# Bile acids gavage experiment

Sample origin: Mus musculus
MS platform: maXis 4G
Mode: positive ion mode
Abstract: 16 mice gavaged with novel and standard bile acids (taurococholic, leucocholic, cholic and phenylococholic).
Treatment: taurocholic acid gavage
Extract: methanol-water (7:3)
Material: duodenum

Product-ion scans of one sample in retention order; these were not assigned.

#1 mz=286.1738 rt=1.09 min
84.088 (10%) | 110.037 (14%) | 110.073 (7%) | 129.106 (7%) | 141.064 (4%) | 152.058 (7%) | 153.043 (100%) | 154.029 (13%) | 155.044 (5%) | 156.076 (5%) | 169.133 (7%) | 175.124 (4%) | 195.089 (4%) | 215.140 (11%)

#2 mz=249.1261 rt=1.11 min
83.068 (5%) | 84.086 (4%) | 86.102 (12%) | 103.057 (3%) | 110.075 (5%) | 120.081 (6%) | 129.104 (6%) | 130.096 (3%) | 136.066 (100%) | 137.067 (7%) | 141.106 (3%) | 156.080 (14%) | 162.102 (3%) | 186.023 (4%)

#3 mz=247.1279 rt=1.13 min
84.086 (35%) | 86.099 (19%) | 107.078 (7%) | 110.027 (32%) | 110.075 (41%) | 111.076 (7%) | 113.111 (13%) | 120.087 (12%) | 130.068 (6%) | 136.064 (100%) | 137.048 (6%) | 141.104 (18%) | 156.080 (7%) | 185.095 (8%)

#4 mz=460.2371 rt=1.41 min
129.106 (6%) | 130.056 (7%) | 147.081 (13%) | 185.168 (6%) | 201.087 (8%) | 214.159 (6%) | 215.143 (6%) | 229.120 (6%) | 242.102 (100%) | 242.152 (6%) | 243.103 (9%) | 244.132 (5%) | 260.159 (13%) | 274.102 (13%)

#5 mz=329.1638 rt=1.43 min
84.051 (16%) | 84.086 (22%) | 86.105 (15%) | 110.074 (100%) | 120.065 (11%) | 120.083 (13%) | 129.102 (17%) | 132.080 (16%) | 143.120 (14%) | 147.081 (13%) | 251.149 (18%) | 267.113 (17%) | 278.152 (13%) | 290.159 (19%)

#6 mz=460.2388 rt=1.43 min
147.078 (11%) | 173.094 (6%) | 201.088 (14%) | 201.125 (13%) | 229.119 (8%) | 229.157 (6%) | 242.100 (100%) | 242.147 (22%) | 243.103 (13%) | 243.132 (6%) | 244.128 (8%) | 245.075 (7%) | 260.157 (6%) | 274.103 (12%)

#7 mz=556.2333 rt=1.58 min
110.076 (100%) | 136.082 (8%) | 141.106 (7%) | 167.094 (27%) | 173.051 (8%) | 187.105 (6%) | 195.087 (36%) | 202.082 (7%) | 203.064 (9%) | 244.128 (8%) | 292.100 (8%) | 310.113 (17%) | 443.157 (10%) | 556.240 (22%)

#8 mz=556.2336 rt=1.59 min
110.076 (100%) | 167.096 (23%) | 171.113 (5%) | 175.126 (6%) | 195.089 (50%) | 196.091 (12%) | 200.109 (5%) | 245.117 (6%) | 258.147 (6%) | 292.097 (11%) | 310.117 (8%) | 425.146 (12%) | 443.144 (5%) | 556.234 (9%)

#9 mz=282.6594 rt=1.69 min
84.086 (19%) | 86.103 (23%) | 103.062 (15%) | 110.075 (16%) | 119.049 (16%) | 120.086 (100%) | 121.089 (21%) | 129.104 (33%) | 130.090 (19%) | 136.076 (63%) | 137.079 (15%) | 156.078 (17%) | 191.124 (16%) | 258.144 (24%)

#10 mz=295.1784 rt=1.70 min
84.050 (7%) | 95.029 (8%) | 97.033 (10%) | 100.029 (8%) | 101.075 (7%) | 112.054 (50%) | 120.081 (21%) | 128.049 (7%) | 129.108 (17%) | 152.060 (100%) | 153.044 (16%) | 159.114 (19%) | 175.118 (16%) | 280.131 (7%)

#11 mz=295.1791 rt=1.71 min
84.086 (21%) | 97.032 (17%) | 110.076 (8%) | 112.055 (51%) | 120.085 (11%) | 129.107 (22%) | 135.033 (11%) | 142.089 (7%) | 152.058 (100%) | 153.043 (15%) | 159.116 (10%) | 175.120 (10%) | 179.119 (6%) | 187.113 (6%)

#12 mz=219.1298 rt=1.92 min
83.064 (15%) | 86.102 (12%) | 93.046 (7%) | 95.063 (8%) | 110.074 (100%) | 116.075 (7%) | 120.084 (27%) | 122.094 (8%) | 130.072 (9%) | 132.084 (10%) | 136.072 (7%) | 156.077 (43%) | 170.064 (7%) | 193.139 (7%)

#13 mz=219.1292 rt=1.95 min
83.065 (5%) | 84.087 (6%) | 95.065 (6%) | 108.057 (4%) | 110.076 (100%) | 111.076 (13%) | 120.090 (7%) | 122.078 (5%) | 136.091 (9%) | 156.081 (94%) | 162.097 (4%) | 164.057 (5%) | 165.140 (4%) | 207.124 (7%)

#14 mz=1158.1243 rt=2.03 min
120.085 (3%) | 166.088 (19%) | 191.120 (3%) | 231.165 (3%) | 232.167 (2%) | 233.150 (4%) | 234.152 (4%) | 235.113 (4%) | 237.124 (100%) | 238.126 (18%) | 239.124 (3%) | 438.256 (3%) | 852.652 (3%) | 922.005 (14%)

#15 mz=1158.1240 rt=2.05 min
120.088 (3%) | 166.088 (24%) | 191.117 (7%) | 232.171 (7%) | 235.106 (2%) | 237.067 (2%) | 237.092 (6%) | 237.124 (100%) | 238.128 (15%) | 364.199 (2%) | 921.995 (8%)

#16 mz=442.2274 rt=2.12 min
84.080 (11%) | 116.075 (58%) | 129.104 (15%) | 131.083 (31%) | 136.078 (15%) | 141.105 (100%) | 159.081 (22%) | 169.099 (86%) | 187.109 (52%) | 188.112 (10%) | 208.071 (12%) | 217.124 (14%) | 256.128 (53%) | 284.161 (34%)

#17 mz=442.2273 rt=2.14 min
101.075 (9%) | 102.061 (9%) | 116.073 (39%) | 129.106 (11%) | 131.084 (16%) | 141.104 (100%) | 142.104 (13%) | 169.097 (35%) | 170.099 (8%) | 187.107 (56%) | 226.121 (7%) | 227.105 (9%) | 256.129 (19%) | 284.155 (9%)

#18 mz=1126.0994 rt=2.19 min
146.061 (2%) | 188.072 (67%) | 189.074 (6%) | 205.097 (100%) | 206.102 (15%) | 922.018 (12%) | 923.014 (3%)

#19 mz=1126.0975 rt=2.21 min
146.062 (2%) | 188.071 (64%) | 189.076 (9%) | 205.097 (100%) | 206.100 (11%) | 922.013 (16%) | 923.018 (3%)

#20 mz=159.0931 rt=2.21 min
77.043 (7%) | 89.029 (7%) | 89.043 (10%) | 90.048 (15%) | 103.061 (19%) | 104.053 (11%) | 105.074 (9%) | 111.073 (8%) | 115.059 (48%) | 116.053 (26%) | 117.063 (23%) | 118.064 (19%) | 130.067 (100%) | 132.082 (19%)

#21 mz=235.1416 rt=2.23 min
84.086 (9%) | 93.051 (8%) | 95.066 (21%) | 110.075 (100%) | 111.076 (7%) | 120.085 (18%) | 129.106 (5%) | 138.072 (9%) | 140.081 (7%) | 156.079 (50%) | 167.093 (10%) | 207.091 (7%) | 208.075 (6%) | 225.101 (15%)

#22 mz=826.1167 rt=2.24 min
146.058 (3%) | 188.071 (49%) | 189.074 (8%) | 205.096 (18%) | 206.099 (4%) | 622.027 (100%) | 623.033 (12%) | 624.029 (2%)

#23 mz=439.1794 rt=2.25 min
102.062 (13%) | 120.085 (100%) | 141.104 (18%) | 143.122 (11%) | 145.063 (13%) | 147.119 (11%) | 156.079 (19%) | 159.077 (22%) | 169.100 (17%) | 188.072 (12%) | 217.098 (25%) | 235.110 (30%) | 256.089 (25%) | 274.096 (11%)

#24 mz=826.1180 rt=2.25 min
146.061 (3%) | 188.072 (46%) | 189.073 (4%) | 205.096 (29%) | 622.029 (100%) | 623.030 (14%) | 624.038 (2%)

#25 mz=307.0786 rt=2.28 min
84.085 (7%) | 97.033 (7%) | 110.075 (14%) | 120.081 (6%) | 129.105 (8%) | 133.032 (6%) | 135.033 (6%) | 136.064 (100%) | 137.070 (6%) | 152.059 (76%) | 153.045 (14%) | 175.116 (8%) | 230.133 (6%) | 272.148 (9%)

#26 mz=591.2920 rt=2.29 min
102.060 (14%) | 129.103 (13%) | 147.078 (23%) | 152.058 (100%) | 153.044 (15%) | 173.087 (13%) | 187.068 (11%) | 197.128 (17%) | 215.141 (19%) | 216.099 (11%) | 227.067 (22%) | 231.096 (11%) | 253.129 (11%) | 314.129 (15%)

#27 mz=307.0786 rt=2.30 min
84.088 (5%) | 97.032 (7%) | 102.059 (6%) | 110.076 (16%) | 112.093 (6%) | 120.086 (8%) | 129.106 (13%) | 130.090 (6%) | 135.035 (10%) | 136.064 (100%) | 152.058 (95%) | 153.043 (14%) | 175.120 (12%) | 272.151 (9%)

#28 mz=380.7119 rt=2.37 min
101.076 (48%) | 120.084 (22%) | 129.104 (28%) | 145.100 (100%) | 147.114 (34%) | 173.093 (51%) | 197.129 (37%) | 201.087 (39%) | 215.139 (26%) | 240.100 (24%) | 258.105 (24%) | 260.196 (36%) | 329.143 (56%) | 371.230 (31%)

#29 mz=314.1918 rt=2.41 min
84.086 (11%) | 86.101 (26%) | 104.056 (13%) | 110.073 (44%) | 116.073 (11%) | 129.105 (41%) | 136.079 (100%) | 147.115 (16%) | 156.078 (14%) | 175.121 (22%) | 226.156 (13%) | 244.165 (53%) | 245.175 (10%) | 272.171 (17%)

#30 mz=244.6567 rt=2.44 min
84.051 (17%) | 84.086 (100%) | 86.101 (11%) | 110.075 (27%) | 112.091 (13%) | 120.086 (19%) | 129.104 (58%) | 130.089 (9%) | 136.079 (8%) | 147.115 (12%) | 169.084 (10%) | 175.119 (26%) | 183.153 (12%) | 198.115 (9%)

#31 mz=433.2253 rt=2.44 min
84.050 (21%) | 84.086 (21%) | 86.102 (38%) | 102.058 (38%) | 129.108 (24%) | 159.115 (29%) | 170.120 (22%) | 173.092 (26%) | 173.129 (44%) | 191.107 (22%) | 197.131 (44%) | 201.123 (49%) | 215.138 (100%) | 216.141 (22%)

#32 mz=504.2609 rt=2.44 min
102.061 (14%) | 127.090 (19%) | 159.078 (20%) | 173.096 (14%) | 185.096 (14%) | 187.071 (21%) | 187.107 (15%) | 201.122 (31%) | 203.107 (19%) | 216.096 (19%) | 217.117 (100%) | 240.131 (17%) | 244.093 (16%) | 257.112 (13%)

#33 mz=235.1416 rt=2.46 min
83.066 (8%) | 84.086 (9%) | 86.102 (6%) | 93.048 (8%) | 95.066 (10%) | 110.075 (100%) | 138.068 (6%) | 156.077 (5%) | 166.059 (6%) | 176.120 (5%) | 178.136 (22%) | 209.140 (6%) | 220.103 (6%) | 223.155 (7%)

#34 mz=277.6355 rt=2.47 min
84.085 (34%) | 86.100 (19%) | 103.056 (17%) | 110.077 (30%) | 120.084 (100%) | 129.105 (49%) | 130.091 (23%) | 147.118 (17%) | 156.078 (24%) | 158.094 (29%) | 170.061 (17%) | 175.120 (34%) | 182.118 (17%) | 195.113 (16%)

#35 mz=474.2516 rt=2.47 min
84.086 (24%) | 86.101 (35%) | 102.059 (27%) | 110.076 (28%) | 116.074 (28%) | 120.084 (32%) | 141.105 (26%) | 173.095 (100%) | 183.114 (30%) | 200.140 (30%) | 201.124 (62%) | 203.108 (29%) | 215.138 (24%) | 228.135 (36%)

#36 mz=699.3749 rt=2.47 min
102.059 (11%) | 185.093 (9%) | 216.104 (12%) | 244.129 (30%) | 245.134 (8%) | 294.142 (12%) | 342.141 (10%) | 371.199 (57%) | 372.186 (11%) | 428.208 (11%) | 511.251 (10%) | 682.352 (13%) | 697.350 (18%) | 699.378 (100%)

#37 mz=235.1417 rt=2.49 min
84.085 (11%) | 93.051 (10%) | 95.065 (9%) | 110.075 (100%) | 111.080 (6%) | 120.069 (4%) | 138.067 (4%) | 156.083 (11%) | 166.062 (6%) | 178.135 (19%) | 206.123 (4%) | 209.138 (7%) | 220.103 (7%) | 223.155 (14%)

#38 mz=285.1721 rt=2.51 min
84.085 (46%) | 86.100 (27%) | 110.075 (93%) | 112.092 (21%) | 129.102 (74%) | 140.083 (29%) | 143.120 (31%) | 156.079 (30%) | 173.130 (57%) | 175.121 (100%) | 189.124 (27%) | 212.137 (20%) | 255.145 (51%) | 272.172 (44%)

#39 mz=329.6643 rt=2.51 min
84.086 (11%) | 86.102 (10%) | 102.061 (9%) | 110.075 (19%) | 116.073 (12%) | 126.057 (10%) | 129.105 (25%) | 173.093 (10%) | 181.136 (9%) | 195.114 (17%) | 201.105 (9%) | 209.128 (11%) | 217.118 (100%) | 226.155 (14%)

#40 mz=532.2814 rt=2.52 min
129.106 (83%) | 143.120 (34%) | 147.079 (36%) | 157.136 (32%) | 159.094 (100%) | 171.114 (31%) | 183.152 (31%) | 185.090 (30%) | 186.122 (33%) | 187.107 (56%) | 204.137 (50%) | 215.141 (59%) | 217.082 (35%) | 390.214 (39%)

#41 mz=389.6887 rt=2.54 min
86.101 (52%) | 110.075 (87%) | 129.105 (76%) | 130.089 (80%) | 132.104 (42%) | 143.121 (72%) | 159.078 (42%) | 175.110 (66%) | 187.108 (45%) | 189.124 (41%) | 203.105 (37%) | 215.139 (100%) | 230.137 (38%) | 231.098 (43%)

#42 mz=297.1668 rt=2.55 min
84.087 (8%) | 86.102 (5%) | 103.058 (5%) | 110.074 (7%) | 120.085 (39%) | 129.105 (10%) | 130.090 (10%) | 136.064 (100%) | 137.067 (6%) | 147.116 (8%) | 156.078 (6%) | 164.093 (4%) | 171.115 (3%) | 248.160 (6%)

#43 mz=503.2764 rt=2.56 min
143.120 (32%) | 147.078 (33%) | 171.114 (38%) | 185.093 (40%) | 187.109 (100%) | 201.124 (54%) | 203.102 (32%) | 217.080 (36%) | 228.135 (36%) | 230.111 (40%) | 234.108 (72%) | 247.111 (42%) | 274.139 (56%) | 503.274 (40%)

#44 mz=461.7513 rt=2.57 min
129.104 (54%) | 141.104 (49%) | 169.099 (87%) | 185.165 (35%) | 187.108 (100%) | 189.086 (37%) | 201.123 (41%) | 229.118 (44%) | 231.098 (36%) | 240.132 (55%) | 298.140 (37%) | 313.142 (52%) | 390.717 (37%) | 444.244 (43%)

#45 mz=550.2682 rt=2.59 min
110.077 (24%) | 120.071 (15%) | 129.106 (38%) | 143.084 (14%) | 159.116 (16%) | 171.079 (31%) | 187.110 (31%) | 189.089 (78%) | 201.108 (15%) | 215.138 (27%) | 217.081 (100%) | 221.114 (25%) | 244.129 (16%) | 330.168 (18%)

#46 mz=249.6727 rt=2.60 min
84.086 (9%) | 86.102 (35%) | 110.075 (10%) | 112.088 (6%) | 116.074 (17%) | 130.097 (10%) | 140.085 (10%) | 156.075 (8%) | 158.094 (14%) | 175.120 (100%) | 176.127 (9%) | 185.105 (9%) | 195.112 (7%) | 199.184 (7%)

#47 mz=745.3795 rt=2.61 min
147.078 (2%) | 175.121 (8%) | 245.114 (2%) | 258.108 (3%) | 287.136 (2%) | 301.150 (2%) | 329.145 (4%) | 427.239 (2%) | 442.229 (4%) | 472.233 (2%) | 488.279 (4%) | 742.370 (6%) | 743.372 (5%) | 745.384 (100%)

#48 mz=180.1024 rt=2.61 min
77.045 (4%) | 91.059 (10%) | 92.064 (3%) | 102.052 (6%) | 103.058 (100%) | 104.061 (10%) | 105.074 (3%) | 115.057 (4%) | 117.060 (3%) | 119.074 (8%) | 120.084 (50%) | 121.069 (6%) | 121.088 (4%) | 159.071 (5%)

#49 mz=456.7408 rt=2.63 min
110.075 (41%) | 129.106 (31%) | 147.115 (25%) | 166.062 (48%) | 187.109 (30%) | 209.139 (31%) | 220.106 (29%) | 223.155 (30%) | 237.134 (100%) | 244.129 (43%) | 251.149 (31%) | 258.143 (25%) | 347.191 (24%) | 456.740 (25%)

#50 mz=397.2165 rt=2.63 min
86.101 (28%) | 110.075 (17%) | 120.084 (100%) | 129.106 (46%) | 130.089 (17%) | 136.078 (15%) | 147.117 (28%) | 156.076 (16%) | 159.078 (22%) | 173.129 (19%) | 185.165 (44%) | 187.109 (69%) | 226.120 (16%) | 237.122 (36%)

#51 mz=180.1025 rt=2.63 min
84.087 (4%) | 91.060 (19%) | 92.062 (4%) | 102.052 (5%) | 103.058 (100%) | 104.061 (8%) | 105.063 (8%) | 117.060 (5%) | 118.069 (5%) | 120.084 (51%) | 121.084 (4%) | 128.055 (4%) | 143.078 (5%) | 146.067 (5%)

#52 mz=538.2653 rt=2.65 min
102.060 (25%) | 129.104 (64%) | 133.064 (100%) | 223.107 (17%) | 227.067 (36%) | 229.119 (15%) | 231.099 (13%) | 242.184 (33%) | 244.093 (62%) | 256.167 (16%) | 262.100 (23%) | 343.155 (15%) | 385.208 (15%) | 538.263 (18%)

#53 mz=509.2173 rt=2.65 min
102.059 (12%) | 110.074 (11%) | 155.120 (76%) | 156.079 (41%) | 201.124 (15%) | 203.121 (100%) | 204.125 (16%) | 229.117 (11%) | 231.114 (19%) | 239.113 (10%) | 247.075 (12%) | 257.124 (59%) | 261.084 (15%) | 413.214 (15%)

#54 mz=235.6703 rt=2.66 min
84.086 (54%) | 86.101 (75%) | 103.060 (22%) | 110.074 (60%) | 116.076 (24%) | 120.084 (100%) | 129.108 (35%) | 130.091 (58%) | 147.115 (61%) | 156.075 (22%) | 158.096 (16%) | 166.067 (19%) | 175.119 (46%) | 183.148 (14%)

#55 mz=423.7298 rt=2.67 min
84.049 (13%) | 102.059 (28%) | 114.059 (25%) | 120.084 (67%) | 129.105 (100%) | 173.096 (15%) | 191.118 (23%) | 201.124 (18%) | 230.148 (15%) | 242.188 (14%) | 245.076 (21%) | 248.160 (38%) | 255.145 (16%) | 343.209 (13%)

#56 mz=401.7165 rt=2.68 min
86.101 (6%) | 102.060 (5%) | 110.076 (7%) | 129.105 (10%) | 143.120 (8%) | 157.136 (15%) | 170.093 (9%) | 171.114 (6%) | 187.109 (11%) | 187.146 (6%) | 197.129 (7%) | 217.119 (100%) | 218.124 (9%) | 231.098 (6%)

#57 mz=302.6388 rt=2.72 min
103.058 (16%) | 110.076 (62%) | 120.084 (100%) | 129.106 (18%) | 136.080 (9%) | 156.078 (66%) | 175.120 (8%) | 187.108 (25%) | 197.106 (8%) | 225.100 (10%) | 229.154 (8%) | 237.135 (11%) | 243.108 (23%) | 251.148 (8%)

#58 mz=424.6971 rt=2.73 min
102.059 (18%) | 110.075 (23%) | 120.084 (100%) | 129.104 (51%) | 136.080 (29%) | 147.080 (16%) | 159.079 (17%) | 173.132 (16%) | 175.120 (22%) | 187.107 (25%) | 191.120 (45%) | 213.088 (23%) | 255.143 (37%) | 343.207 (25%)

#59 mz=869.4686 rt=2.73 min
244.162 (3%) | 245.188 (6%) | 325.185 (10%) | 326.188 (3%) | 329.143 (3%) | 341.180 (3%) | 358.215 (4%) | 512.269 (3%) | 551.327 (3%) | 568.342 (7%) | 575.260 (3%) | 626.315 (7%) | 639.379 (5%) | 869.472 (100%)

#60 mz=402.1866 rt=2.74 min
86.103 (33%) | 110.076 (91%) | 129.105 (38%) | 136.078 (100%) | 165.057 (59%) | 170.094 (37%) | 182.082 (47%) | 195.087 (44%) | 229.154 (44%) | 234.098 (36%) | 252.109 (73%) | 309.129 (56%) | 352.172 (32%) | 380.166 (47%)
